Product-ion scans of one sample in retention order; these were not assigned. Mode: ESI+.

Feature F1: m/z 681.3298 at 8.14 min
(184.870 132);(479.235 164);(593.311 96);(594.319 999);(595.325 311);(596.321 92);(621.311 71);(649.306 111);(650.307 94);(681.329 552)

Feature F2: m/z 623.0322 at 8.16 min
(393.963 190);(413.971 104);(415.965 141);(455.983 189);(475.990 195);(477.985 308);(540.003 865);(541.007 109);(558.014 270);(623.031 999)

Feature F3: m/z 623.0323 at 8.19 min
(331.946 107);(393.964 187);(413.972 127);(415.966 132);(455.983 185);(475.990 185);(477.985 340);(540.003 883);(558.015 329);(623.032 999)

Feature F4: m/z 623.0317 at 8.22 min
(393.964 220);(413.970 117);(415.966 124);(455.983 164);(475.989 188);(477.985 324);(540.004 843);(541.006 107);(558.015 278);(623.031 999)

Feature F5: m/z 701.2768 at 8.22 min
(499.189 153);(514.209 279);(599.205 999);(600.208 368);(601.205 385);(614.230 664);(615.230 344);(616.236 126);(669.253 172);(701.276 885)

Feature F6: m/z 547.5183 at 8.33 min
(184.869 29);(210.168 999);(211.171 151);(212.176 20);(227.195 239);(228.200 44);(530.492 29);(531.493 29);(544.484 17);(547.516 36)

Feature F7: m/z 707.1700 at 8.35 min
(200.939 13);(223.043 11);(245.133 12);(298.073 10);(355.072 11);(356.057 18);(357.061 23);(361.010 15);(431.067 12);(707.171 999)

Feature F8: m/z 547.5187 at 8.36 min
(107.062 52);(158.943 58);(184.871 195);(210.167 999);(211.173 160);(227.194 210);(533.250 57);(544.454 98);(545.362 76);(545.497 86)

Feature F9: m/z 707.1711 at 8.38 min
(184.867 27);(200.936 15);(226.034 14);(284.801 16);(301.052 10);(355.053 12);(358.057 15);(360.015 12);(373.092 12);(707.172 999)

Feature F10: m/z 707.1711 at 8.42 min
(184.870 150);(200.934 82);(284.800 154);(285.796 59);(342.765 58);(346.775 62);(704.507 87);(704.575 93);(705.564 64);(707.167 999)

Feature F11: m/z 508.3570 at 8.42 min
(127.011 111);(156.040 999);(157.044 75);(184.869 130);(196.074 237);(224.071 404);(225.057 210);(242.085 539);(506.471 310);(508.357 273)

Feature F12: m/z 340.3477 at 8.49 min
(88.046 23);(97.073 23);(102.063 26);(238.238 69);(239.244 20);(256.249 999);(257.253 160);(298.299 825);(299.302 172);(340.347 544)

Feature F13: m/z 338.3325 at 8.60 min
(82.915 463);(83.055 589);(121.078 386);(137.109 471);(184.871 650);(214.197 345);(256.247 885);(298.295 609);(303.293 329);(338.332 999)

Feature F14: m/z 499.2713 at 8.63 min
(80.918 45);(158.942 50);(162.886 53);(184.870 154);(226.930 42);(282.810 37);(284.805 87);(285.798 57);(302.808 38);(499.271 999)

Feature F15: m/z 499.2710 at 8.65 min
(90.953 91);(158.941 90);(162.886 83);(164.885 52);(184.870 385);(252.812 54);(252.861 131);(284.801 270);(339.185 77);(499.272 999)

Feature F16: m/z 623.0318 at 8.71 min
(393.965 162);(413.970 98);(415.966 100);(455.983 164);(475.991 181);(477.986 290);(540.004 744);(541.006 101);(558.015 262);(623.032 999)

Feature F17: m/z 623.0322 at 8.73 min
(331.945 118);(393.963 217);(413.970 134);(415.967 116);(455.983 161);(475.990 204);(477.986 328);(540.003 928);(558.015 256);(623.032 999)

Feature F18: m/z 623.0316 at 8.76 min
(331.943 106);(393.964 218);(413.972 146);(415.967 152);(455.982 165);(475.988 194);(477.985 330);(540.005 945);(558.015 303);(623.032 999)

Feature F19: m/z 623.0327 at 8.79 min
(331.944 97);(393.962 168);(413.972 112);(415.968 100);(455.982 145);(475.991 218);(477.984 348);(540.004 838);(558.015 267);(623.031 999)

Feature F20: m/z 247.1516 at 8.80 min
(124.062 999);(148.064 256);(165.093 145);(212.860 55)

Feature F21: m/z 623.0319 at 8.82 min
(393.965 194);(413.970 128);(415.968 109);(455.982 168);(475.990 181);(477.985 356);(540.004 872);(541.006 102);(558.015 308);(623.033 999)

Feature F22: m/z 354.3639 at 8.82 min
(116.081 33);(130.098 20);(184.869 15);(266.270 29);(270.265 45);(294.305 25);(312.315 999);(313.319 180);(314.319 16);(354.364 565)

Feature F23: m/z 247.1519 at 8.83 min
(107.032 139);(124.062 999);(135.947 70);(148.068 161);(186.055 48);(189.092 78)

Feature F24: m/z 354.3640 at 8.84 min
(90.947 39);(111.089 29);(116.081 57);(130.098 30);(152.122 30);(184.871 46);(312.315 999);(313.319 222);(314.319 43);(354.365 413)

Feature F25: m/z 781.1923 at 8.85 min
(107.940 15);(184.869 27);(284.802 38);(300.056 17);(302.813 15);(355.066 40);(357.056 40);(359.020 18);(429.077 15);(781.191 999)

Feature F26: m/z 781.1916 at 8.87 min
(223.047 15);(284.804 27);(299.056 17);(355.061 57);(356.063 25);(357.059 39);(359.020 22);(360.021 14);(361.021 21);(781.190 999)

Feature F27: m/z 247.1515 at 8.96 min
(80.918 91);(83.030 49);(107.032 108);(124.062 999);(125.065 64);(145.943 56);(148.063 316);(149.070 52)

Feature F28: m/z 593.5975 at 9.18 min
(90.947 34);(282.267 49);(284.801 28);(309.317 250);(310.299 999);(311.303 272);(312.304 37);(327.326 350);(328.330 62);(338.329 27)

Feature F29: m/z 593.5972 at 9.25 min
(90.947 48);(252.861 27);(284.801 32);(309.315 149);(310.260 25);(310.300 999);(311.304 278);(327.327 269);(328.332 94);(593.597 73)

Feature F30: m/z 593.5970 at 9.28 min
(90.947 30);(184.870 56);(284.800 27);(286.800 29);(309.316 174);(310.299 999);(311.303 269);(327.327 295);(328.330 53);(593.598 38)

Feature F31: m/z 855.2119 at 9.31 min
(223.048 52);(299.047 54);(355.061 124);(356.061 104);(357.059 140);(358.060 39);(361.017 60);(371.092 39);(372.091 38);(855.213 999)

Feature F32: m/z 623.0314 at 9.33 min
(331.943 109);(393.963 175);(415.966 129);(455.980 178);(475.990 242);(477.984 358);(540.004 889);(541.011 90);(558.014 319);(623.033 999)

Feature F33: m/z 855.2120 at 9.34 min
(216.906 90);(223.046 63);(284.999 49);(299.046 56);(355.061 125);(356.055 51);(357.060 67);(359.021 100);(359.055 48);(855.212 999)

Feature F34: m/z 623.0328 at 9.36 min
(331.944 110);(393.964 215);(413.971 128);(415.968 109);(455.984 178);(475.989 137);(477.987 308);(540.005 936);(558.016 239);(623.032 999)

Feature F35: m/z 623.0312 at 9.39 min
(393.962 165);(413.969 138);(415.964 136);(455.981 144);(475.989 199);(477.985 381);(540.003 887);(541.007 97);(558.014 273);(623.032 999)

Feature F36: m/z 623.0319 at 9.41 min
(331.943 102);(393.961 207);(413.972 141);(455.983 156);(475.989 243);(477.985 380);(540.003 969);(541.008 150);(558.013 309);(623.032 999)

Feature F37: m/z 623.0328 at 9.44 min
(351.953 97);(393.961 150);(413.972 110);(455.981 161);(475.989 148);(477.986 328);(540.002 801);(541.009 102);(558.014 284);(623.032 999)

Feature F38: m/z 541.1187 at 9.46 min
(149.023 34);(184.870 46);(200.932 36);(204.043 34);(264.255 29);(282.267 66);(299.050 42);(299.295 26);(301.045 62);(541.118 999)

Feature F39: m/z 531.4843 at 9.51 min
(80.917 23);(90.947 128);(158.941 354);(165.000 23);(184.871 54);(200.935 26);(212.992 25);(226.934 152);(528.386 23);(531.484 999)

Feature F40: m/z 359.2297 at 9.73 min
(90.949 107);(132.966 45);(158.943 154);(184.868 51);(357.196 79);(359.230 999)

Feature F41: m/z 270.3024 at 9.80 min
(100.049 36);(102.098 35);(134.977 92);(186.202 277);(187.203 59);(226.236 188);(270.303 999)

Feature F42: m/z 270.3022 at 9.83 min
(100.086 54);(102.099 62);(136.037 47);(184.182 57);(186.202 253);(187.206 87);(226.234 117);(227.242 68);(270.302 999)

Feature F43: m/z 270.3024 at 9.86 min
(83.054 37);(102.097 45);(186.202 273);(187.200 34);(226.236 162);(227.233 35);(270.302 999)

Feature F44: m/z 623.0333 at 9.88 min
(158.943 179);(216.906 152);(393.961 261);(415.968 168);(455.980 260);(475.991 239);(477.986 304);(540.003 943);(558.016 285);(623.031 999)

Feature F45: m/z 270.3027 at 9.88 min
(83.054 48);(102.099 80);(184.185 47);(184.875 42);(186.201 219);(226.237 119);(268.244 40);(270.301 999)

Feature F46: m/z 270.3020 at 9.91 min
(102.100 65);(114.103 47);(115.939 37);(184.183 75);(186.202 297);(187.206 63);(204.045 48);(226.237 96);(268.248 34);(270.303 999)

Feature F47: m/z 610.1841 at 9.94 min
(149.022 165);(167.036 186);(200.935 287);(221.067 166);(239.080 389);(284.998 322);(299.048 398);(355.060 999);(356.061 380);(357.056 157)

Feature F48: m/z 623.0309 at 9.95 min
(158.942 137);(226.934 173);(393.963 158);(415.966 118);(455.978 143);(475.988 133);(477.982 279);(540.002 704);(558.010 249);(623.033 999)

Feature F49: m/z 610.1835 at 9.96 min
(149.021 176);(221.067 281);(239.079 451);(266.987 166);(284.997 465);(299.050 401);(355.060 999);(356.061 414);(357.060 241);(418.988 204)

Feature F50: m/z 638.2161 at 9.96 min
(90.947 218);(158.943 368);(199.129 107);(200.933 421);(226.935 999);(310.300 139);(311.287 106);(369.020 83);(437.187 92);(635.402 97)

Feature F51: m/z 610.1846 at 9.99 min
(149.022 209);(167.034 194);(200.935 364);(221.067 199);(239.079 346);(284.997 336);(299.049 396);(355.061 999);(356.062 175);(357.062 185)

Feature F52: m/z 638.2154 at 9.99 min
(90.947 112);(158.942 597);(200.933 249);(207.121 66);(216.911 98);(226.936 999);(283.252 70);(366.941 73);(437.191 71);(549.353 120)

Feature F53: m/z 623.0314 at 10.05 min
(90.947 103);(226.934 166);(393.964 145);(455.985 118);(475.987 144);(477.986 236);(540.004 760);(541.014 118);(558.016 173);(623.032 999)

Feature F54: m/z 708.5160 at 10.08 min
(200.936 86);(439.197 157);(495.263 809);(496.264 227);(551.327 999);(552.329 313);(607.390 896);(608.394 373);(663.455 734);(664.460 312)

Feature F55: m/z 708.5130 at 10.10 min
(439.200 170);(495.262 784);(496.265 239);(551.327 967);(552.331 408);(607.391 999);(608.394 413);(663.453 827);(664.456 360);(665.463 92)

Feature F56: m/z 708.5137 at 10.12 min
(439.199 157);(495.263 770);(496.266 270);(551.326 999);(552.330 348);(607.390 902);(608.394 410);(609.398 82);(663.454 733);(664.458 382)

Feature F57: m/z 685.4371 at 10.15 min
(158.943 8);(685.437 999)

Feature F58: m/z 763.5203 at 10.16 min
(90.948 56);(101.043 999);(102.047 59);(102.100 52);(158.941 218);(200.937 56);(216.905 97);(226.935 482);(294.929 79);(352.891 151)

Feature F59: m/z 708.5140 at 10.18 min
(439.198 139);(495.263 827);(496.264 303);(551.326 999);(552.328 376);(607.392 955);(608.393 393);(609.398 84);(663.454 707);(664.456 396)

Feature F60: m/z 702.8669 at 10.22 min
(90.948 111);(158.941 261);(226.935 999);(294.931 41);(362.919 88);(439.198 41);(495.258 141);(551.325 93);(607.397 105);(663.451 65)

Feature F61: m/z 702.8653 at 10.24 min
(90.948 128);(158.943 214);(226.935 999);(252.956 47);(294.932 49);(362.918 148);(439.202 52);(495.264 103);(551.329 110);(607.385 53)

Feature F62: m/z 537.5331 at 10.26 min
(200.934 27);(264.251 11);(281.282 161);(282.267 999);(283.270 174);(299.293 237);(300.299 24);(537.530 25)

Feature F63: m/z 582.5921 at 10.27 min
(158.943 20);(281.282 257);(282.267 999);(283.270 224);(284.272 19);(299.294 484);(300.298 86);(310.300 14);(537.534 168);(538.539 49)

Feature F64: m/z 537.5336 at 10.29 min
(200.934 23);(281.281 190);(282.267 999);(283.270 193);(284.273 24);(299.295 193);(300.297 27);(537.534 19)

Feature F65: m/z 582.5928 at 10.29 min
(158.943 25);(281.282 244);(282.267 999);(283.270 244);(284.275 20);(299.295 449);(300.296 98);(310.301 16);(537.533 192);(538.535 71)

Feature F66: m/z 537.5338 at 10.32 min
(162.977 15);(200.935 39);(204.041 13);(281.282 149);(282.267 999);(283.271 219);(284.279 22);(299.293 192);(300.297 52);(535.311 13)

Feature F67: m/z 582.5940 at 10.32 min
(90.947 46);(158.942 73);(226.936 56);(281.284 315);(282.267 999);(283.271 207);(299.294 515);(300.296 99);(537.535 137);(538.542 61)

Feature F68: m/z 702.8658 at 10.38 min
(90.948 60);(158.943 348);(226.935 999);(227.938 63);(294.922 82);(362.917 164);(430.911 38);(495.263 32);(551.333 41);(607.387 58)

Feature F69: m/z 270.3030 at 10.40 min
(100.083 26);(102.102 67);(132.965 21);(186.203 252);(187.208 31);(226.237 109);(268.251 56);(270.302 999)

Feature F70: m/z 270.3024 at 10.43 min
(132.966 31);(186.202 411);(187.205 43);(226.236 109);(230.126 27);(240.159 28);(270.302 999)

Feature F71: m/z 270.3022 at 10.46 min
(83.054 28);(114.101 38);(184.184 29);(186.203 304);(187.205 42);(226.238 120);(227.242 40);(254.236 25);(268.248 68);(270.303 999)

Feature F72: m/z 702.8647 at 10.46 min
(90.948 73);(158.942 367);(212.995 30);(226.935 999);(294.925 90);(362.922 110);(430.907 46);(495.273 30);(551.319 39);(607.388 33)

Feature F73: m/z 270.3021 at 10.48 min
(111.087 36);(132.961 33);(186.202 499);(226.235 174);(268.255 36);(270.302 999)

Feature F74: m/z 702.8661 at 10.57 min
(90.947 64);(158.942 252);(226.936 999);(227.937 35);(294.929 47);(362.919 110);(430.909 39);(437.192 22);(495.262 36);(551.321 27)

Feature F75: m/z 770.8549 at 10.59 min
(90.947 50);(123.018 34);(158.942 244);(200.937 65);(226.935 999);(228.938 36);(294.928 108);(362.918 202);(362.991 34);(430.908 91)

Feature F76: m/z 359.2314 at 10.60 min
(90.948 498);(156.962 44);(158.942 192);(168.965 39);(226.934 102);(357.156 39);(357.196 55);(359.232 999)

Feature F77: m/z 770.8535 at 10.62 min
(90.949 44);(158.943 225);(226.935 999);(227.941 52);(292.947 28);(294.927 116);(362.919 250);(364.990 27);(369.190 31);(430.909 148)

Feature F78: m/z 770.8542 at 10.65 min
(90.946 85);(158.941 239);(200.934 74);(226.935 999);(227.937 29);(294.924 116);(362.914 187);(430.906 66);(431.913 27);(633.158 25)

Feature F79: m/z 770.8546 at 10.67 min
(90.947 68);(158.942 186);(200.935 60);(226.935 999);(227.941 27);(266.981 24);(294.927 73);(361.175 22);(362.918 210);(430.907 75)

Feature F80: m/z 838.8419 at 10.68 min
(90.947 41);(158.942 144);(226.935 999);(294.928 101);(298.963 52);(362.917 336);(430.908 292);(431.912 43);(498.891 74);(566.881 45)

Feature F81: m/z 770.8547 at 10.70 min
(90.947 52);(158.943 193);(226.935 999);(227.939 86);(243.933 27);(294.923 94);(362.918 218);(430.902 111);(518.999 27);(633.155 26)

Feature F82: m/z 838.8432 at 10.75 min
(90.948 33);(158.941 147);(200.931 50);(226.935 999);(294.928 99);(362.918 294);(363.918 36);(430.907 229);(431.907 40);(498.896 70)

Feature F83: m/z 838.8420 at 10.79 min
(90.948 27);(158.941 125);(226.935 999);(294.922 90);(362.918 299);(363.926 32);(430.907 241);(430.986 27);(498.897 60);(500.940 26)

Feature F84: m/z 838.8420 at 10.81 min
(90.947 52);(158.943 158);(174.932 29);(226.935 999);(227.935 45);(294.930 126);(362.919 361);(430.909 230);(498.895 60);(566.889 47)

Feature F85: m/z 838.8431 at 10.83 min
(90.948 35);(158.942 186);(226.935 999);(292.951 53);(294.926 148);(298.962 34);(362.917 334);(430.908 368);(431.912 58);(498.897 55)

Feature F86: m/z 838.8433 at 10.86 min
(158.941 92);(200.933 47);(226.935 999);(227.939 34);(228.938 34);(294.926 80);(362.915 302);(430.908 159);(498.898 60);(566.887 43)

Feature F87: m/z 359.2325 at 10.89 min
(90.948 591);(158.941 268);(226.934 155);(341.159 43);(357.187 42);(359.232 999)

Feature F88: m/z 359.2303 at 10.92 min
(90.948 352);(156.967 85);(158.942 248);(222.957 49);(224.016 39);(226.934 108);(357.163 46);(357.201 42);(359.231 999)

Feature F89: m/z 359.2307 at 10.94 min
(90.948 483);(133.060 46);(156.967 89);(158.943 153);(222.954 55);(226.935 87);(357.198 139);(359.232 999)

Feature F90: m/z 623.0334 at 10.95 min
(158.943 183);(226.936 401);(331.948 174);(413.970 191);(455.986 164);(475.994 144);(477.986 331);(540.004 795);(558.014 262);(623.031 999)

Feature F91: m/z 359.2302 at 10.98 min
(90.948 769);(158.943 463);(226.935 180);(233.099 54);(357.156 66);(357.197 129);(359.231 999)

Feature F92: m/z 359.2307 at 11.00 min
(90.948 312);(120.062 55);(156.964 56);(158.942 426);(226.939 144);(314.034 44);(331.851 40);(359.230 999)

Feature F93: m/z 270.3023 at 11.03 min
(83.053 30);(102.100 50);(132.965 60);(184.139 29);(186.203 302);(187.209 74);(204.043 76);(226.237 210);(227.240 37);(270.302 999)

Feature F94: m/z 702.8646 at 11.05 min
(90.946 45);(158.942 263);(200.930 27);(226.935 999);(227.939 29);(228.940 27);(294.927 63);(362.920 161);(366.970 20);(430.906 42)

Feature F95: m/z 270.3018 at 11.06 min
(102.099 91);(132.962 32);(158.946 28);(184.189 46);(186.202 447);(226.238 147);(227.241 35);(254.272 27);(268.248 33);(270.302 999)

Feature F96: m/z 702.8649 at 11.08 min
(90.946 92);(158.942 287);(200.936 29);(226.935 999);(227.938 25);(294.924 38);(299.047 21);(362.918 115);(430.914 64);(437.198 21)

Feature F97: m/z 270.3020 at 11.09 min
(134.979 29);(148.063 42);(184.184 35);(186.202 306);(204.043 34);(226.236 206);(227.236 84);(270.302 999)

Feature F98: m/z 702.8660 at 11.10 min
(90.947 61);(158.942 281);(200.935 32);(226.935 999);(227.939 40);(292.948 28);(294.927 70);(362.920 112);(430.907 62);(564.998 20)

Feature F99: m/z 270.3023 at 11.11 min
(83.055 37);(102.101 36);(134.978 36);(136.076 29);(158.168 30);(186.203 385);(187.208 41);(226.236 119);(270.302 999)

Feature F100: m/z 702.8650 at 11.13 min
(90.948 95);(156.965 32);(158.943 224);(226.936 999);(227.938 44);(228.942 23);(292.948 31);(294.926 81);(362.917 121);(430.910 36)

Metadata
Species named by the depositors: Rivulariaceae
MS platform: maXis
Run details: method: C18 reversed phase LC-MS/MS, maXis Q-TOF, ESI
Project: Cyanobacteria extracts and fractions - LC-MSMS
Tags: Rivulariaceae, Cyanobacteria
MassIVE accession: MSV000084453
